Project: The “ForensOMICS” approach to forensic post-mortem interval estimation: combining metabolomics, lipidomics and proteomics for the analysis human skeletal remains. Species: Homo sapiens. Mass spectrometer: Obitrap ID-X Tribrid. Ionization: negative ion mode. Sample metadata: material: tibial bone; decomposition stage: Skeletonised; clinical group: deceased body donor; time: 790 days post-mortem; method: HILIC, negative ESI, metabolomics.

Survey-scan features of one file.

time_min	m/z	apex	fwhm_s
11.09	993.636	2.9e4	15
11.09	947.612	2.4e4	27
11.09	768.781	2.3e4	12
11.12	724.680	9.2e4	5
11.12	714.651	6.8e4	5
11.12	733.581	2.7e4	33
11.12	949.589	2.5e4	17
11.13	758.677	4.8e4	6
11.13	845.633	4.4e4	34
11.13	556.876	2.6e4	14
11.13	550.858	2.5e4	16
11.14	866.589	9.0e4	93
11.14	768.705	5.1e4	6
11.14	988.695	3.3e4	36
11.15	791.605	1.1e5	98
11.15	934.575	2.4e4	7
11.16	483.326	1.1e5	138
11.16	947.649	2.8e4	20
11.16	763.457	2.5e4	26
11.16	400.907	2.3e4	41
11.17	919.597	8.9e4	50
11.17	899.628	2.3e4	18
11.18	731.596	3.2e4	4
11.18	1006.798	2.6e4	30
11.19	770.794	4.9e4	4
11.19	998.686	3.8e4	18
11.19	509.878	2.7e4	18
11.20	865.586	1.2e5	97
11.20	439.281	1.0e5	137
11.20	656.809	2.5e4	29
11.21	946.613	3.4e4	14
11.21	531.882	3.0e4	10
11.21	736.680	2.8e4	5
11.23	488.322	2.8e4	46
11.23	494.150	2.6e4	36
11.24	818.677	9.0e4	6
11.26	845.695	4.0e4	7
11.26	463.894	3.1e4	11
11.27	917.674	2.9e4	18
11.29	820.734	2.9e4	4
11.29	908.641	2.5e4	6
11.29	1051.796	2.5e4	35
11.29	552.792	2.3e4	8
11.30	941.775	2.8e4	7
11.30	783.574	2.5e4	21
11.31	873.788	1.0e5	5
11.31	919.793	6.6e4	4
11.31	944.621	6.4e4	48
11.31	857.557	3.5e4	49
11.32	854.721	7.9e4	7
11.32	844.692	4.8e4	6
11.32	688.765	2.4e4	5
11.32	850.635	2.3e4	16
11.35	846.700	3.1e4	9
11.36	847.770	4.2e4	5
11.37	801.658	5.2e4	6
11.37	566.901	2.8e4	27
11.38	782.721	2.8e4	4
11.39	774.804	4.0e4	65
11.39	738.695	2.5e4	4
11.40	1055.774	2.4e4	27
11.41	839.613	3.2e4	22
11.41	874.738	2.7e4	3
11.44	750.695	3.1e4	5
11.44	842.791	2.4e4	54
11.45	856.560	3.8e4	49
11.46	536.197	2.3e4	28
11.48	955.648	1.3e5	114
11.48	828.584	5.7e4	92
11.48	1092.846	3.8e4	12
11.48	946.610	2.6e4	3
11.49	834.654	8.6e4	101
11.49	1045.701	4.6e4	18
11.49	993.637	3.1e4	25
11.49	800.592	2.6e4	27
11.50	933.572	3.1e4	53
11.50	877.554	2.8e4	14
11.50	908.640	2.5e4	53
11.52	822.611	1.3e5	76
11.52	799.592	6.5e4	74
11.52	991.637	4.4e4	27
11.52	577.865	3.1e4	66
11.53	815.674	3.3e4	5
11.56	956.647	8.8e4	100
11.56	756.462	2.6e4	5
11.57	1035.676	4.1e4	12
11.57	858.559	2.3e4	22
11.58	946.648	6.7e4	28
11.58	949.589	2.8e4	18
11.59	742.682	2.5e4	6
11.61	752.711	3.8e4	5
11.61	592.836	2.3e4	32
11.62	1034.676	4.0e4	20
11.62	835.652	3.8e4	56
11.62	796.737	3.5e4	5
11.62	1046.700	3.1e4	34
11.62	786.708	2.7e4	6
11.62	1069.731	2.5e4	38
11.65	1086.745	3.2e4	59
11.66	530.865	4.2e4	27
